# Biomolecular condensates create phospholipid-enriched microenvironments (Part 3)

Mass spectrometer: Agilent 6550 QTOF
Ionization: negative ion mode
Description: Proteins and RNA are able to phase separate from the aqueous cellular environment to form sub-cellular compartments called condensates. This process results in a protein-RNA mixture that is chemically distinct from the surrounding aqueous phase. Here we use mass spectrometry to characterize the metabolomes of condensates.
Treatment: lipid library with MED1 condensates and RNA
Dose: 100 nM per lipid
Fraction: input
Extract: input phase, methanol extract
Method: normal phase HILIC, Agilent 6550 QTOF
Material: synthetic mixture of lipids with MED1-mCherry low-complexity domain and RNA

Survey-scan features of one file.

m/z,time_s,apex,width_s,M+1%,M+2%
537.020,75,8.8e3,4,-,-
461.023,75,8.8e3,4,-,-
304.014,75,8.8e3,4,-,-
371.012,75,8.8e3,4,-,-
384.016,75,8.7e3,4,-,-
477.117,76,3.0e4,10,-,-
174.005,76,2.9e4,4,-,-
130.993,76,2.9e4,13,-,-
315.137,76,2.5e4,4,-,-
226.991,76,2.5e4,9,-,-
653.297,76,2.4e4,4,-,-
342.006,76,2.4e4,8,-,-
309.001,76,2.1e4,6,-,-
259.007,76,1.9e4,12,-,-
192.992,76,1.8e4,10,-,-
492.092,76,1.8e4,5,-,-
277.184,76,1.7e4,4,-,-
373.012,76,1.7e4,12,-,-
359.001,76,1.7e4,12,-,-
180.990,76,1.6e4,6,-,-
202.990,76,1.5e4,4,-,-
441.009,76,1.4e4,6,-,-
201.996,76,1.4e4,4,-,-
230.986,76,1.3e4,6,-,-
349.014,76,1.3e4,4,-,-
483.024,76,1.2e4,4,-,-
475.067,76,1.2e4,4,-,-
405.015,76,1.2e4,5,-,-
323.010,76,1.1e4,5,-,-
307.006,76,1.1e4,5,-,-
317.010,76,1.1e4,5,-,-
519.020,76,1.0e4,4,-,-
429.014,76,1.0e4,4,-,-
424.017,76,9.3e3,5,-,-
497.022,76,9.1e3,4,-,-
451.020,76,8.9e3,4,-,-
541.015,76,8.7e3,4,-,-
569.023,76,8.7e3,4,-,-
414.018,76,8.5e3,4,-,-
445.020,76,8.5e3,4,-,-
431.020,76,8.4e3,4,-,-
641.029,76,7.1e3,4,-,-
153.869,77,3.5e4,12,-,-
155.866,77,2.5e4,23,-,-
199.061,77,2.5e4,4,-,-
269.140,77,2.4e4,10,-,-
72.993,77,2.3e4,5,-,-
100.004,77,2.2e4,5,-,-
962.326,77,2.0e4,6,-,-
273.134,77,2.0e4,4,-,-
115.004,77,1.9e4,9,-,-
737.328,77,1.8e4,5,-,-
765.369,77,1.6e4,7,-,-
165.020,77,1.4e4,4,-,-
355.013,77,1.3e4,5,-,-
710.303,77,1.3e4,9,-,-
324.013,77,1.1e4,5,-,-
289.008,77,1.1e4,5,-,-
257.939,78,3.1e4,8,-,-
935.980,78,2.9e4,5,-,-
422.229,79,3.3e4,5,-,-
903.334,79,3.2e4,9,63,46
958.055,79,2.0e4,4,-,-
818.486,79,1.9e4,5,-,-
241.144,79,1.7e4,6,-,-
159.066,79,1.6e4,5,-,-
371.178,79,1.4e4,7,-,-
206.012,80,2.2e4,33,-,-
356.172,80,2.0e4,8,-,-
115.076,80,1.8e4,5,-,-
415.208,80,1.5e4,12,-,-
698.286,81,3.4e4,7,-,-
289.259,81,1.3e4,9,-,-
596.333,82,3.1e4,5,-,-
479.223,82,2.9e4,4,-,-
564.343,82,2.9e4,7,-,-
671.267,82,2.5e4,8,-,-
580.338,82,1.7e4,4,-,-
223.134,82,1.6e4,7,-,-
250.146,82,1.6e4,5,-,-
310.173,82,1.3e4,10,-,-
218.965,82,1.3e4,4,-,-
205.160,83,2.5e4,4,-,-
207.139,83,2.5e4,6,-,-
334.002,84,3.0e4,9,-,-
415.009,84,2.2e4,10,-,-
605.258,85,1.5e4,6,-,-
239.059,85,1.3e4,13,-,-
686.420,86,3.6e4,7,-,-
369.983,86,3.5e4,5,-,-
185.023,86,3.2e4,14,-,-
700.435,86,2.7e4,7,-,-
323.997,86,2.6e4,10,-,-
235.004,86,2.4e4,34,-,-
352.011,86,2.3e4,12,-,-
140.987,86,2.2e4,19,-,-
400.334,86,1.9e4,6,-,-
202.987,86,1.7e4,5,-,-
135.971,86,1.5e4,16,-,-
182.984,86,1.4e4,15,-,-
253.075,86,1.3e4,7,-,-
535.246,87,2.5e4,7,-,-
369.059,87,2.1e4,10,-,-
165.980,87,1.7e4,7,-,-
632.293,87,1.4e4,12,-,-
545.186,88,3.3e4,7,-,-
341.161,88,3.3e4,5,-,-
551.241,88,2.4e4,8,-,-
370.289,88,2.1e4,6,-,-
365.246,88,1.8e4,9,-,-
362.172,88,1.8e4,6,-,-
380.084,88,1.7e4,4,-,-
305.188,89,3.0e4,6,-,-
698.177,89,2.8e4,4,-,-
431.312,89,2.0e4,11,-,-
433.283,89,2.0e4,5,-,-
448.174,90,3.6e4,7,-,-
436.282,90,3.4e4,11,-,-
346.159,90,2.1e4,9,-,-
341.270,90,2.1e4,4,-,-
488.237,90,1.8e4,10,-,-
311.221,90,1.8e4,4,-,-
327.253,90,1.4e4,9,-,-
329.038,91,3.3e4,19,-,-
313.238,91,2.6e4,9,-,-
351.223,91,2.1e4,5,-,-
554.274,91,1.8e4,4,-,-
241.144,91,1.5e4,6,-,-
137.892,91,1.3e4,15,-,-
393.196,91,1.2e4,7,-,-
629.148,92,3.4e4,6,-,-
422.294,92,3.3e4,11,-,-
209.155,92,2.8e4,5,-,-
349.208,92,2.3e4,9,-,-
447.307,92,1.9e4,8,-,-
234.158,92,1.9e4,6,-,-
434.268,92,1.9e4,13,-,-
385.177,92,1.8e4,8,-,-
347.008,92,1.6e4,28,-,-
182.987,92,1.1e4,8,-,-
431.221,93,3.3e4,14,-,-
308.184,93,2.6e4,8,-,-
207.140,93,2.3e4,7,-,-
365.206,93,2.1e4,7,-,-
223.134,93,2.0e4,7,-,-
369.182,93,1.8e4,5,-,-
219.103,93,1.7e4,4,-,-
132.900,93,1.6e4,18,-,-
539.262,93,1.5e4,4,-,-
130.993,93,1.5e4,9,-,-
237.149,93,1.5e4,4,-,-
226.993,93,1.4e4,5,-,-
365.015,93,1.3e4,5,-,-
433.219,93,1.3e4,10,-,-
155.002,94,3.2e4,9,-,-
324.966,94,3.2e4,6,-,-
213.077,94,2.5e4,6,-,-
416.922,94,2.1e4,5,-,-
194.991,94,2.0e4,11,-,-
118.993,94,1.9e4,8,-,-
276.998,94,1.8e4,6,-,-
307.095,94,1.6e4,6,-,-
329.233,94,1.6e4,7,-,-
326.991,94,1.6e4,9,-,-
467.205,94,1.5e4,6,-,-
273.129,94,1.4e4,4,-,-
202.991,94,1.3e4,4,-,-
225.009,94,1.2e4,9,-,-
330.164,94,1.1e4,5,-,-
225.043,94,1.1e4,12,-,-
919.229,95,3.6e4,12,38,-
414.972,95,3.0e4,7,-,-
426.991,95,2.8e4,6,-,-
437.987,95,2.3e4,6,-,-
288.007,95,2.1e4,20,-,-
171.067,95,1.9e4,7,-,-
658.063,95,1.7e4,12,-,-
245.005,95,1.7e4,4,-,-
255.087,95,1.7e4,6,-,-
440.020,95,1.6e4,6,-,-
607.158,95,1.4e4,9,-,-
935.201,95,1.2e4,4,-,-
294.985,95,1.2e4,6,-,-
627.137,96,3.4e4,15,-,-
162.021,96,1.6e4,18,-,-
181.016,96,1.3e4,6,-,-
346.008,96,1.1e4,5,-,-
335.043,97,2.9e4,15,-,-
328.168,97,2.5e4,11,-,-
381.009,97,2.3e4,4,-,-
273.096,97,1.8e4,5,-,-
353.136,97,1.8e4,6,-,-
643.108,97,1.7e4,8,-,-
132.954,97,1.6e4,17,-,-
941.209,97,1.6e4,5,-,-
197.011,97,1.3e4,9,-,-
136.994,97,1.2e4,10,-,-
580.092,97,1.2e4,6,-,-
213.007,98,3.2e4,4,-,-
444.006,98,3.2e4,4,-,-
316.041,98,2.0e4,17,-,-
248.021,98,1.7e4,17,-,-
267.016,98,1.6e4,15,-,-
191.017,98,1.2e4,6,-,-
116.929,99,1.5e4,17,-,-
473.022,100,1.9e4,10,-,-
252.017,100,1.8e4,17,-,-
261.073,103,2.6e4,6,-,-
259.015,104,2.7e4,26,-,-
342.002,107,3.0e4,12,-,-
252.942,110,2.9e4,10,-,-
231.087,110,2.9e4,19,-,-
319.115,110,2.6e4,21,-,-
257.925,112,3.1e4,5,-,-
261.072,114,2.4e4,16,-,-
187.064,115,2.7e4,17,-,-
132.954,117,2.8e4,13,-,-
197.013,117,2.7e4,6,-,-
333.037,117,2.4e4,5,-,-
182.999,118,3.6e4,16,-,-
252.016,118,3.5e4,27,-,-
96.960,118,3.3e4,19,-,-
358.054,118,3.2e4,46,-,-
325.044,118,2.7e4,33,-,-
255.036,118,2.3e4,6,-,-
298.035,118,2.3e4,13,-,-
253.145,118,2.3e4,15,-,-
235.007,118,2.2e4,14,-,-
296.063,119,3.3e4,15,-,-
342.000,119,3.0e4,5,-,-
329.154,119,2.9e4,26,-,-
249.978,119,2.7e4,40,-,-
184.020,119,2.4e4,9,-,-
263.012,119,2.3e4,9,-,-
391.009,119,2.2e4,6,-,-
201.077,119,2.1e4,10,-,-
228.160,120,2.7e4,27,-,-
68.996,121,2.3e4,23,-,-
331.919,123,3.2e4,21,-,-
276.932,123,2.8e4,21,-,-
329.922,123,2.8e4,19,-,-
328.168,123,2.5e4,35,-,-
252.942,124,2.2e4,18,-,-
144.991,124,2.1e4,27,-,-
159.030,125,3.2e4,18,-,-
280.151,127,2.3e4,18,-,-
809.561,129,2.3e4,25,-,-
279.038,129,1.8e4,10,-,-
195.977,129,1.6e4,18,-,-
248.025,130,1.9e4,16,-,-
390.187,131,2.1e4,23,-,-
96.922,133,2.1e4,20,-,-
314.064,133,1.7e4,8,-,-
168.935,133,1.4e4,5,-,-
140.976,135,3.3e4,29,-,-
170.993,135,2.7e4,22,-,-
220.939,135,1.5e4,9,-,-
142.973,136,2.8e4,28,-,-
303.045,136,1.9e4,13,-,-
138.924,136,1.7e4,10,-,-
369.007,138,2.3e4,15,-,-
87.972,138,2.1e4,24,-,-
218.942,138,2.1e4,26,-,-
70.946,141,1.7e4,10,-,-
212.033,143,3.5e4,14,-,-
276.014,143,3.2e4,6,-,-
242.043,143,3.0e4,18,-,-
261.134,143,2.5e4,17,-,-
82.961,143,2.4e4,16,-,-
321.968,143,1.3e4,7,-,-
72.993,144,1.9e4,13,-,-
256.057,144,1.7e4,10,-,-
244.052,144,1.7e4,7,-,-
214.041,145,2.8e4,10,-,-
238.039,145,1.9e4,7,-,-
226.039,145,1.7e4,8,-,-
210.041,145,1.5e4,4,-,-
555.219,146,2.5e4,11,-,-
181.992,146,1.7e4,4,-,-
683.148,146,1.7e4,4,-,-
427.087,147,2.0e4,7,-,-
182.014,147,1.7e4,6,-,-
130.993,147,1.5e4,4,-,-
525.197,147,1.4e4,4,-,-
340.003,148,2.6e4,55,-,-
495.150,148,2.3e4,10,-,-
242.070,148,1.7e4,6,-,-
302.994,148,1.7e4,5,-,-
375.979,148,1.4e4,4,-,-
385.031,149,2.5e4,5,-,-
535.122,153,2.7e4,15,-,-
505.133,154,2.6e4,14,-,-
399.053,155,2.5e4,12,-,-
207.051,156,2.2e4,5,-,-
228.029,156,2.2e4,10,-,-
289.269,157,3.4e4,15,-,-
192.894,159,3.0e4,13,-,-
235.005,159,2.9e4,24,-,-
665.354,160,2.9e4,25,-,-
342.008,161,3.6e4,51,-,-
123.545,162,2.2e4,10,-,-
210.975,164,3.1e4,12,-,-
621.129,164,2.5e4,11,-,-
146.040,165,2.8e4,17,-,-
135.030,166,2.9e4,14,-,-
151.061,166,2.8e4,17,-,-
335.041,167,2.7e4,10,-,-
158.106,168,3.0e4,22,-,-
226.048,168,2.7e4,6,-,-
292.945,169,3.3e4,19,-,-
252.015,170,2.7e4,23,-,-
187.072,171,3.6e4,173,-,-
249.978,171,3.2e4,78,-,-
316.043,172,2.7e4,98,-,-
310.902,172,2.4e4,6,-,-
158.939,172,2.1e4,10,-,-
292.892,173,3.5e4,21,-,-
44.997,175,2.4e4,12,-,-
130.993,178,2.1e4,8,-,-
137.036,179,3.0e4,11,-,-
639.086,183,3.3e4,10,-,-
100.004,183,2.5e4,22,-,-
389.014,186,2.7e4,45,-,-
335.047,187,2.5e4,19,-,-
72.993,190,3.1e4,55,-,-
227.202,190,2.9e4,34,-,-
119.035,190,3.6e4,17,-,-
170.083,194,2.4e4,8,-,-
168.986,198,3.2e4,10,-,-
182.997,199,2.5e4,4,-,-
164.988,202,2.6e4,4,-,-
118.993,203,2.9e4,62,-,-
335.043,211,3.4e4,33,-,-
290.100,213,2.6e4,66,-,-
102.020,225,3.1e4,6,-,-
289.458,229,3.0e4,7,-,-
405.026,245,3.6e4,20,-,-
249.977,248,2.4e4,13,-,-
621.129,249,2.5e4,9,-,-
118.993,251,3.0e4,50,-,-
146.041,252,2.6e4,12,-,-
158.106,266,2.6e4,33,-,-
393.012,272,2.5e4,13,-,-
393.012,278,2.7e4,17,-,-
138.972,299,3.3e4,18,-,-
138.984,300,3.1e4,18,-,-
118.993,303,2.4e4,14,-,-
188.983,309,3.4e4,121,-,-
138.981,311,3.3e4,12,-,-
167.002,319,2.9e4,13,-,-
341.109,329,3.6e4,14,-,-
118.993,332,2.2e4,8,-,-
290.099,333,3.6e4,125,-,-
170.991,339,2.5e4,44,-,-
405.026,342,2.9e4,44,-,-
256.236,344,2.8e4,103,-,-
336.050,378,2.5e4,16,-,-
621.129,395,3.0e4,136,-,-
188.983,408,2.5e4,8,-,-
188.982,416,2.3e4,6,-,-
289.504,419,2.4e4,4,-,-
649.118,429,3.3e4,13,-,-
117.030,431,3.6e4,11,-,-
621.129,439,2.5e4,24,-,-
127.076,452,3.6e4,10,-,-
215.067,454,2.3e4,7,-,-
171.139,458,2.1e4,9,-,-
146.010,458,3.4e4,11,-,-
143.073,460,2.6e4,4,-,-
352.051,463,3.6e4,56,-,-
205.072,465,2.1e4,7,-,-
941.209,469,3.0e4,49,-,-
187.069,469,2.0e4,5,-,-
188.019,471,3.2e4,11,-,-
174.938,474,3.4e4,37,-,-
370.060,475,2.8e4,50,-,-
203.056,475,1.9e4,7,-,-
248.082,476,3.4e4,26,-,-
61.988,476,3.0e4,120,-,-
356.009,477,2.1e4,11,-,-
174.953,479,2.8e4,24,-,-
329.036,481,2.1e4,22,-,-
163.024,481,1.9e4,25,-,-
156.030,482,2.1e4,24,-,-
168.991,482,1.8e4,77,-,-
130.051,483,2.5e4,11,-,-
190.015,483,1.9e4,14,-,-
314.067,485,2.6e4,42,-,-
473.031,485,1.8e4,19,-,-
393.013,485,1.5e4,28,-,-
44.997,486,2.1e4,76,-,-
171.139,488,3.1e4,92,-,-
72.993,489,1.9e4,74,-,-
249.976,489,1.5e4,23,-,-
234.999,489,1.4e4,13,-,-
191.056,490,2.4e4,9,-,-
649.115,490,2.1e4,27,-,-
188.982,492,3.4e4,129,-,-
89.024,492,2.9e4,16,-,-
71.014,492,2.3e4,13,-,-
